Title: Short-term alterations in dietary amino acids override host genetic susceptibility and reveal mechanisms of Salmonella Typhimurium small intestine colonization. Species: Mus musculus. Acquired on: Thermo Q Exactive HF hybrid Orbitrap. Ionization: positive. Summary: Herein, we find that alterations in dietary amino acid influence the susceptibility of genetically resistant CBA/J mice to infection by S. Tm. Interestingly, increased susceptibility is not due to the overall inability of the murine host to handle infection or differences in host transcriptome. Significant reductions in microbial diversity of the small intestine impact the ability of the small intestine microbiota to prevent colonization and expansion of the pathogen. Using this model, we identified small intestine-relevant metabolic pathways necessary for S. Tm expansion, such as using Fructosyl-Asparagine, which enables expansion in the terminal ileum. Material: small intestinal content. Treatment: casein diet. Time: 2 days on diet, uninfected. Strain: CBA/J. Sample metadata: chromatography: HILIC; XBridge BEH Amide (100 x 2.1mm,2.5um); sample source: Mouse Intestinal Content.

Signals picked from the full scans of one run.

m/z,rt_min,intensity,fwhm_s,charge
74.0964,0.45,3.6e6,1,-
102.1279,0.45,6.3e5,2,-
107.9668,0.46,3.9e5,1,-
74.0964,0.48,3.5e6,1,-
107.9668,0.49,4.1e5,3,-
74.0964,0.50,3.6e6,3,-
102.1278,0.50,6.5e5,1,-
118.0862,0.51,3.3e5,4,-
118.0862,0.54,3.4e5,1,-
92.0372,0.56,6.7e5,2,-
102.1278,0.57,6.3e5,2,-
118.0861,0.58,3.5e5,2,-
116.0705,0.59,3.5e5,2,-
74.0964,0.60,3.6e6,2,-
102.1278,0.60,6.5e5,2,-
102.1279,0.61,6.2e5,2,-
74.0964,0.62,3.6e6,2,-
116.0705,0.63,3.5e5,9,-
118.0861,0.63,3.4e5,16,-
107.9668,0.65,3.9e5,4,-
74.0964,0.65,3.5e6,3,-
92.0372,0.68,6.6e5,8,-
102.1278,0.68,6.6e5,2,-
107.9668,0.68,4.0e5,2,-
74.0964,0.69,3.6e6,2,-
102.1278,0.71,6.3e5,1,-
107.9668,0.71,3.9e5,3,-
74.0964,0.73,3.4e6,1,-
74.0964,0.74,3.6e6,1,-
102.1278,0.74,6.5e5,3,-
74.0964,0.75,3.6e6,1,-
107.9668,0.77,4.1e5,3,-
116.0705,0.77,3.4e5,2,-
116.0705,0.79,3.4e5,1,-
74.0963,0.81,3.6e6,2,1
92.0372,0.81,6.6e5,2,-
102.1278,0.81,6.3e5,3,-
92.0372,0.81,6.6e5,3,-
74.0964,0.82,3.5e6,1,1
74.0964,0.83,3.5e6,2,-
74.0964,0.86,3.5e6,2,-
92.0372,0.86,6.5e5,3,-
102.1278,0.86,6.4e5,2,-
74.0964,0.88,3.5e6,2,-
107.9668,0.89,4.2e5,6,-
116.0705,0.89,3.4e5,9,-
74.0964,0.90,3.6e6,2,-
102.1278,0.90,6.5e5,5,-
92.0372,0.91,5.8e5,2,-
74.0963,0.93,3.5e6,1,-
118.0861,0.93,3.5e5,6,-
74.0964,0.94,3.5e6,1,-
74.0964,0.95,3.4e6,1,-
74.0963,0.97,3.5e6,2,-
92.0372,0.97,6.5e5,3,-
107.9668,0.97,4.1e5,4,-
118.0861,0.97,3.3e5,4,-
116.0705,0.98,3.3e5,2,-
74.0964,0.99,3.4e6,1,-
116.0705,1.01,3.6e5,2,-
102.1278,1.02,6.5e5,4,-
74.0964,1.03,3.6e6,4,-
102.1278,1.04,6.3e5,2,-
74.0964,1.06,3.5e6,3,-
74.0964,1.07,3.6e6,1,-
116.0705,1.07,3.5e5,6,-
102.1278,1.08,6.2e5,2,-
74.0964,1.09,3.3e6,1,-
92.0372,1.09,6.7e5,3,-
102.1278,1.09,6.3e5,1,-
74.0964,1.09,3.5e6,2,-
102.1278,1.10,6.4e5,3,-
118.0861,1.10,3.5e5,2,-
107.9668,1.11,4.1e5,2,-
74.0964,1.13,3.5e6,3,-
107.9668,1.13,3.9e5,2,-
116.0705,1.13,3.4e5,2,-
118.0861,1.13,3.3e5,3,-
74.0964,1.17,3.5e6,3,-
107.9668,1.19,3.4e5,2,-
74.0964,1.21,3.5e6,22,-
406.2434,1.23,1.3e6,5,1
480.2802,1.23,1.1e6,4,1
654.3318,1.23,4.0e5,5,1
538.3221,1.23,3.9e5,5,1
457.2042,1.23,3.4e5,4,1
464.2853,1.23,6.6e5,6,1
448.2903,1.23,5.4e5,5,1
463.1304,1.23,3.4e5,4,1
554.3170,1.23,3.2e5,6,1
403.2325,1.24,1.2e6,4,1
390.2483,1.24,6.3e5,6,1
452.2488,1.26,3.6e6,5,1
526.2857,1.26,1.1e6,6,1
600.3224,1.26,3.2e5,5,-
436.2539,1.26,2.7e6,6,1
434.2382,1.26,9.5e5,7,-
418.2433,1.26,7.2e5,7,1
554.1757,1.26,6.4e5,4,1
476.2853,1.26,6.0e5,6,-
462.2694,1.26,5.2e5,7,-
374.2899,1.26,3.3e5,4,-
310.2375,1.26,3.2e5,4,-
346.2222,1.27,8.9e5,7,1
566.3169,1.27,5.4e5,7,-
302.2324,1.27,3.5e5,5,-
420.2589,1.27,1.2e6,7,1
510.2908,1.27,1.2e6,7,1
288.1804,1.27,8.6e5,5,1
248.1492,1.27,5.6e5,7,-
420.2226,1.27,4.7e5,10,-
584.3275,1.27,4.4e5,6,-
548.3064,1.27,4.3e5,6,-
316.1753,1.27,4.1e5,8,-
564.3013,1.27,4.0e5,7,-
404.2641,1.27,4.0e5,8,-
492.2801,1.27,9.5e5,7,1
330.2637,1.27,7.8e5,6,1
92.0372,1.27,7.5e5,28,-
302.1960,1.27,4.6e5,7,-
360.2378,1.27,3.8e5,6,-
322.1859,1.28,3.1e6,5,-
289.2736,1.28,2.7e6,4,1
364.1963,1.28,1.1e6,6,1
508.2752,1.28,7.7e5,6,-
550.3220,1.28,5.1e5,7,-
195.1380,1.28,5.0e5,11,-
297.2423,1.28,4.9e5,6,-
490.2645,1.28,4.1e5,7,-
272.1855,1.28,3.5e5,5,-
388.2327,1.28,3.5e5,6,-
552.3012,1.28,3.3e5,7,-
490.3008,1.28,3.2e5,7,-
458.3472,1.28,3.2e5,4,-
306.3001,1.28,3.0e6,4,1
113.0596,1.28,1.1e6,7,-
304.1753,1.28,1.1e6,6,1
350.2171,1.28,9.9e5,5,1
494.2957,1.28,9.2e5,7,-
101.0598,1.28,6.2e5,12,-
450.2332,1.28,6.1e5,6,-
293.2109,1.28,4.7e5,7,-
346.2586,1.28,3.9e5,6,-
494.2594,1.28,3.4e5,8,-
350.3263,1.29,2.8e6,4,-
432.2379,1.29,1.1e6,4,-
390.2120,1.29,6.7e5,7,-
432.2590,1.29,5.9e5,7,-
478.2645,1.29,5.6e5,8,-
408.2589,1.29,5.6e5,7,-
406.2067,1.29,5.1e5,6,-
568.3326,1.29,4.6e5,6,1
336.3258,1.29,4.2e5,4,-
381.2314,1.29,4.0e5,5,-
131.0703,1.29,3.8e5,10,-
580.3326,1.29,3.5e5,6,-
467.2682,1.29,3.5e5,4,-
344.2430,1.29,3.3e5,6,-
306.1909,1.29,1.5e6,5,1
333.2997,1.29,8.1e5,4,1
255.1590,1.29,6.6e5,5,-
394.3525,1.29,5.5e5,4,-
478.3009,1.29,4.6e5,6,-
323.1893,1.29,4.4e5,5,-
536.3063,1.29,4.4e5,7,-
181.1223,1.29,4.1e5,12,-
283.1539,1.29,3.6e5,6,-
502.3735,1.29,3.5e5,5,-
107.0855,1.29,3.2e5,8,-
392.2276,1.30,2.7e6,5,1
387.1799,1.30,2.1e6,4,1
315.1337,1.30,1.4e6,4,1
396.2226,1.30,1.4e6,5,1
482.2594,1.30,1.3e6,4,1
354.3364,1.30,1.1e6,4,1
522.2908,1.30,7.4e5,5,1
506.2959,1.30,6.9e5,6,-
137.0962,1.30,6.9e5,10,-
470.2595,1.30,6.7e5,4,-
336.3105,1.30,6.3e5,4,-
332.2793,1.30,5.8e5,4,-
434.2746,1.30,5.6e5,6,-
404.2277,1.30,5.4e5,9,-
318.2273,1.30,5.0e5,5,-
438.3782,1.30,4.6e5,4,-
438.2332,1.30,4.4e5,12,-
556.2962,1.30,4.1e5,4,-
594.3118,1.30,4.0e5,5,-
125.0961,1.30,3.8e5,8,-
631.2397,1.30,3.6e5,4,-
590.4260,1.30,3.5e5,5,-
606.3482,1.30,3.4e5,6,-
582.3118,1.30,3.4e5,7,-
318.1910,1.30,3.2e6,5,1
404.2066,1.30,2.9e6,4,1
380.2276,1.30,2.5e6,5,-
97.0650,1.30,2.1e6,11,-
466.2645,1.30,1.5e6,5,-
454.2644,1.30,1.3e6,5,-
348.2015,1.30,1.2e6,6,1
99.0442,1.30,1.1e6,7,-
448.2538,1.30,1.0e6,6,1
295.2267,1.30,1.0e6,7,-
464.2489,1.30,8.2e5,6,1
376.1964,1.30,6.8e5,7,-
360.2014,1.30,6.4e5,7,-
171.1016,1.30,6.3e5,7,-
209.1536,1.30,6.2e5,6,-
540.3013,1.30,6.2e5,5,-
109.1011,1.30,6.1e5,13,-
374.2171,1.30,6.0e5,6,-
153.0910,1.30,5.7e5,8,-
351.3296,1.30,5.5e5,4,-
256.2270,1.30,5.5e5,5,-
271.1539,1.30,5.1e5,8,-
157.0860,1.30,4.8e5,7,-
311.1851,1.30,4.8e5,6,-
679.2605,1.30,4.7e5,4,1
179.1067,1.30,4.7e5,10,-
332.1701,1.30,4.5e5,5,-
620.3636,1.30,4.1e5,5,1
93.0701,1.30,3.9e5,7,-
596.3276,1.30,3.8e5,6,-
520.2752,1.30,3.8e5,6,-
127.0753,1.30,3.6e5,9,-
452.3943,1.30,3.6e5,4,-
105.0699,1.30,3.6e5,5,-
311.2215,1.30,3.4e5,7,-
578.3169,1.30,3.3e5,6,-
301.1644,1.30,3.3e5,6,-
488.3247,1.30,3.3e5,5,-
634.4521,1.30,3.3e5,4,-
647.2343,1.30,3.2e5,4,-
111.0803,1.30,1.4e6,6,-
424.3629,1.30,7.4e5,4,-
277.2161,1.30,6.5e5,6,-
121.1011,1.30,5.8e5,11,-
158.1540,1.30,4.7e5,4,-
394.2433,1.30,4.6e5,13,-
431.3841,1.30,4.4e5,6,-
538.2857,1.30,4.3e5,5,-
512.3065,1.30,4.2e5,5,-
239.1641,1.30,3.9e5,6,-
546.3999,1.30,3.6e5,5,-
272.2582,1.30,3.5e5,4,-
304.2117,1.30,3.3e5,6,-
482.2958,1.30,3.3e5,6,-
411.2239,1.31,7.1e5,4,-
380.3368,1.31,5.9e5,5,-
320.1702,1.31,4.6e5,8,-
244.1543,1.31,3.8e5,6,-
496.2749,1.31,3.7e5,9,-
118.0650,1.31,3.6e5,10,-
95.0858,1.31,1.1e6,11,-
279.0932,1.31,6.0e5,4,-
416.2676,1.31,5.5e5,4,-
193.1588,1.31,5.1e5,6,-
482.4049,1.31,3.3e5,4,-
376.2328,1.32,1.1e6,7,1
320.2066,1.32,8.7e5,8,-
460.2936,1.32,8.4e5,4,1
468.3894,1.32,7.0e5,6,-
323.0582,1.32,6.9e5,4,-
438.2695,1.32,6.8e5,7,-
528.3012,1.32,5.7e5,6,-
332.2065,1.32,4.9e5,9,-
139.0754,1.32,4.8e5,12,-
524.3065,1.32,4.6e5,6,-
628.1945,1.32,4.1e5,5,1
167.1067,1.32,4.0e5,9,-
239.1277,1.32,3.5e5,6,-
450.3576,1.32,3.5e5,4,-
255.2317,1.32,3.3e5,4,-
424.2174,1.32,3.2e5,7,-
410.2205,1.32,3.1e6,5,-
422.2382,1.32,7.8e5,10,-
504.3198,1.32,7.5e5,4,1
437.3736,1.32,6.4e5,4,-
290.1960,1.32,4.9e5,6,-
512.4157,1.32,4.9e5,6,-
213.1121,1.32,4.3e5,7,-
313.2371,1.32,4.1e5,7,-
293.1957,1.32,4.1e5,4,-
341.1957,1.32,3.5e5,8,-
433.2418,1.32,3.3e5,6,-
647.2707,1.32,3.3e5,4,-
214.1802,1.33,1.7e6,6,1
450.2695,1.33,1.3e6,6,1
274.1647,1.33,1.1e6,5,1
364.2327,1.33,1.1e6,14,-
255.2066,1.33,1.0e6,4,1
310.2222,1.33,3.3e5,4,-
408.2056,1.33,3.2e5,6,-
211.1329,1.33,8.7e5,7,-
272.1491,1.33,6.3e5,4,-
255.0651,1.33,4.2e5,4,-
496.4205,1.33,3.5e5,5,-
193.1224,1.33,3.3e5,6,-
246.1700,1.34,4.8e5,5,-
211.1693,1.34,4.6e5,6,-
548.3459,1.34,4.0e5,6,1
394.2071,1.34,3.9e5,16,-
272.2219,1.34,9.4e5,4,1
453.3685,1.34,4.9e5,5,1
346.1859,1.34,4.0e5,8,-
273.2535,1.34,3.8e5,6,-
229.1435,1.34,3.7e5,10,-
197.1173,1.34,3.6e5,10,-
254.2114,1.34,6.5e5,4,-
260.1492,1.35,9.4e5,5,-
350.1807,1.35,4.7e5,9,-
227.2005,1.35,4.6e5,5,-
200.1646,1.36,1.2e6,6,1
258.2064,1.36,3.5e5,5,-
141.0910,1.36,5.4e5,12,-
592.3719,1.36,3.5e5,5,-
563.2653,1.37,1.1e6,6,1
215.1279,1.37,5.4e5,10,-
326.3780,1.37,2.8e6,4,1
352.1964,1.37,8.5e5,6,1
255.1228,1.37,6.5e5,4,-
294.1911,1.37,3.9e5,5,-
123.0804,1.37,2.5e6,12,1
198.1853,1.37,8.5e5,5,-
115.0753,1.38,1.1e6,11,-
288.2281,1.38,9.1e5,4,1
125.0597,1.38,4.2e5,10,-
204.1231,1.38,4.2e5,5,-
426.2331,1.38,3.7e5,8,-
594.3366,1.38,3.5e5,5,-
252.2169,1.38,5.4e5,4,-
208.1697,1.38,4.6e5,5,-
366.2122,1.38,4.3e5,8,-
595.3490,1.39,2.6e6,5,1
278.1598,1.39,2.5e6,4,1
332.3310,1.39,1.5e6,4,1
266.1726,1.39,1.5e6,4,1
289.2485,1.39,1.3e6,5,-
151.0966,1.39,9.5e5,4,-
171.1492,1.39,6.3e5,4,-
384.2954,1.39,5.2e5,4,1
391.2841,1.39,5.1e5,6,-
249.1696,1.39,4.8e5,4,-
109.0647,1.39,4.3e5,11,-
133.0859,1.39,3.9e5,4,-
227.1642,1.39,3.8e5,8,-
325.2007,1.39,3.5e5,12,-
89.0601,1.39,3.4e5,4,-
290.1597,1.39,3.5e6,4,-
593.3334,1.39,9.8e5,5,-
484.2575,1.39,9.1e5,5,1
410.2381,1.39,8.1e5,14,1
292.1753,1.39,6.8e5,6,1
180.1747,1.39,5.1e5,4,-
165.0911,1.39,4.0e5,12,-
243.1227,1.39,3.4e5,5,-
324.2016,1.40,6.7e5,8,-
216.1959,1.40,1.4e6,4,1
245.2111,1.40,3.3e5,4,-
304.2998,1.41,2.4e6,4,1
336.2015,1.41,2.4e6,7,1
169.0860,1.41,1.8e6,8,1
340.3573,1.41,5.2e5,4,-
291.1630,1.41,4.9e5,5,-
309.2059,1.41,4.5e5,10,1
262.1649,1.41,9.8e5,9,1
326.2536,1.41,9.4e5,4,1
227.1278,1.41,8.4e5,5,1
155.1067,1.41,4.7e5,14,-
338.3415,1.41,4.4e5,6,-
199.1693,1.41,3.8e5,9,-
471.1762,1.41,3.8e5,4,-
212.1646,1.41,2.5e6,4,1
230.1751,1.41,2.0e6,4,1
172.1332,1.41,9.2e5,5,-
348.2743,1.41,5.6e5,4,1
245.1384,1.41,5.0e5,4,-
201.1122,1.41,3.3e5,6,-
309.2270,1.42,2.2e6,4,1
186.1490,1.42,4.0e5,6,-
183.1017,1.43,1.0e6,6,1
346.3103,1.43,4.1e5,3,1
342.3730,1.43,5.7e5,4,1
335.0218,1.44,5.2e5,4,1
441.2020,1.44,1.7e6,4,1
361.3138,1.44,9.6e5,4,-
198.1490,1.45,3.1e6,4,1
216.1596,1.45,1.8e6,4,1
355.3398,1.45,6.0e5,4,-
273.1670,1.45,4.5e5,3,-
411.1914,1.45,4.4e5,4,1
261.2173,1.45,3.6e5,3,-
655.2761,1.46,8.9e5,5,1
352.2328,1.46,4.9e5,8,1
318.2791,1.46,1.4e6,4,1
348.3260,1.46,4.1e5,4,1
354.3366,1.47,2.6e6,4,-
295.2115,1.47,6.6e5,3,1
316.2118,1.48,5.6e5,4,-
695.3074,1.48,4.0e5,4,1
